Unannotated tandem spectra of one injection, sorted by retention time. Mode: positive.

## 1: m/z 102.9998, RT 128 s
| m/z | интенсивность |
| :-: | :-: |
| 72.0809 | 13 |
| 84.9601 | 1000 |
| 84.9920 | 15 |
| 103.0017 | 121 |

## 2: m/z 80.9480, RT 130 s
| m/z | интенсивность |
| :-: | :-: |
| 62.9604 | 18 |
| 65.9919 | 10 |
| 80.9481 | 1000 |

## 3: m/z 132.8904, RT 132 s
| m/z | интенсивность |
| :-: | :-: |
| 84.9585 | 64 |
| 86.9538 | 170 |
| 88.9317 | 17 |
| 88.9693 | 488 |
| 89.0136 | 14 |
| 91.0579 | 57 |
| 101.0092 | 1000 |
| 101.0439 | 17 |
| 101.1068 | 33 |
| 104.9407 | 43 |
| 104.9513 | 28 |
| 114.9858 | 396 |
| 132.8881 | 445 |

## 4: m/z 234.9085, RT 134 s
| m/z | интенсивность |
| :-: | :-: |
| 136.9320 | 162 |
| 152.0740 | 65 |
| 152.0976 | 6 |
| 174.9937 | 77 |
| 206.8838 | 27 |
| 216.9594 | 70 |
| 234.9109 | 1000 |

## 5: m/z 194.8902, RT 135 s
| m/z | интенсивность |
| :-: | :-: |
| 98.9844 | 71 |
| 135.0017 | 262 |
| 135.0425 | 9 |
| 145.9508 | 27 |
| 150.9555 | 21 |
| 162.9575 | 17 |
| 176.9259 | 20 |
| 177.0772 | 19 |
| 186.0231 | 78 |
| 186.0957 | 6 |
| 194.8908 | 1000 |

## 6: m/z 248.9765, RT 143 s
| m/z | интенсивность |
| :-: | :-: |
| 60.0816 | 163 |
| 61.0846 | 81 |
| 80.9481 | 1000 |
| 82.0473 | 16 |
| 84.9560 | 13 |
| 85.0296 | 228 |
| 86.0310 | 76 |
| 87.0962 | 16 |
| 104.0450 | 88 |
| 104.0668 | 10 |
| 124.9915 | 80 |
| 126.9685 | 49 |
| 168.9839 | 63 |
| 186.9932 | 59 |
| 189.0751 | 40 |
| 190.0764 | 66 |
| 191.1788 | 11 |
| 212.8980 | 53 |
| 212.9994 | 64 |
| 230.9886 | 43 |

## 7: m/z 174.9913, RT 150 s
| m/z | интенсивность |
| :-: | :-: |
| 61.0271 | 42 |
| 84.9587 | 148 |
| 100.9885 | 34 |
| 111.0098 | 62 |
| 111.0438 | 45 |
| 122.9367 | 49 |
| 124.9316 | 68 |
| 128.9221 | 33 |
| 128.9882 | 276 |
| 129.0177 | 620 |
| 138.9337 | 64 |
| 139.0014 | 155 |
| 140.1817 | 13 |
| 144.9760 | 17 |
| 147.0272 | 245 |
| 156.9335 | 28 |
| 156.9718 | 34 |
| 157.0135 | 354 |
| 157.0487 | 9 |
| 174.9912 | 1000 |

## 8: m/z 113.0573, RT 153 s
| m/z | интенсивность |
| :-: | :-: |
| 54.0333 | 33 |
| 69.0686 | 45 |
| 76.9270 | 36 |
| 84.9593 | 31 |
| 94.9390 | 52 |
| 95.0071 | 87 |
| 113.0579 | 1000 |

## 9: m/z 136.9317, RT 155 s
| m/z | интенсивность |
| :-: | :-: |
| 108.9906 | 164 |
| 109.0305 | 6 |
| 118.9176 | 59 |
| 136.9306 | 1000 |

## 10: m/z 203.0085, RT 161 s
| m/z | интенсивность |
| :-: | :-: |
| 138.9325 | 75 |
| 156.9834 | 17 |
| 164.9291 | 32 |
| 166.9946 | 91 |
| 170.9906 | 33 |
| 184.8368 | 6 |
| 184.9313 | 19 |
| 184.9618 | 17 |
| 185.0050 | 187 |
| 203.0091 | 1000 |

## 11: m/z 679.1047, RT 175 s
| m/z | интенсивность |
| :-: | :-: |
| 80.9526 | 60 |
| 226.0412 | 124 |
| 226.0564 | 42 |
| 340.0490 | 35 |
| 374.0167 | 17 |
| 384.0159 | 52 |
| 401.3339 | 16 |
| 406.0179 | 99 |
| 470.5428 | 21 |
| 500.0807 | 10 |
| 512.0356 | 55 |
| 519.4306 | 115 |
| 530.0406 | 31 |
| 532.0586 | 120 |
| 550.0607 | 221 |
| 587.8873 | 32 |
| 588.8482 | 6 |
| 589.1592 | 27 |
| 604.7997 | 112 |
| 641.0862 | 119 |
| 643.0673 | 30 |
| 659.1011 | 331 |
| 659.4651 | 70 |
| 660.1075 | 70 |
| 661.1049 | 96 |
| 679.1051 | 1000 |

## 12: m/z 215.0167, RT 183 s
| m/z | интенсивность |
| :-: | :-: |
| 84.9576 | 14 |
| 136.9331 | 46 |
| 138.0384 | 27 |
| 138.0544 | 9 |
| 178.8884 | 64 |
| 182.9376 | 597 |
| 183.0326 | 19 |
| 186.9551 | 25 |
| 196.8466 | 62 |
| 196.8867 | 218 |
| 196.9248 | 25 |
| 197.0026 | 43 |
| 205.2179 | 29 |
| 215.0163 | 1000 |

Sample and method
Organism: Mus musculus
Acquired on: 6545 Q-TOF LC/MS
Study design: Bronchoalveolar lavage fluid from mice with or without induced acute respiratory distress syndrome (ARDS) was profiled by untargeted LC-MS/MS. ARDS mice received sham, LPS, or engineered extracellular vesicles (IL4 or IL10) treatments, compared with healthy controls.
Sample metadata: treatment: ARDS, engineered EVs (IL4); health: ARDS; latitude and longitude as deposited: 40.00 N, 83.02 W; material: bronchoalveolar lavage fluid; extract: chloroform-methanol-water (1:3:1)
Title: Untargeted metabolomics of mice BALF (treatment of ARDS with EVs) (POS mode 1E4 1E3)
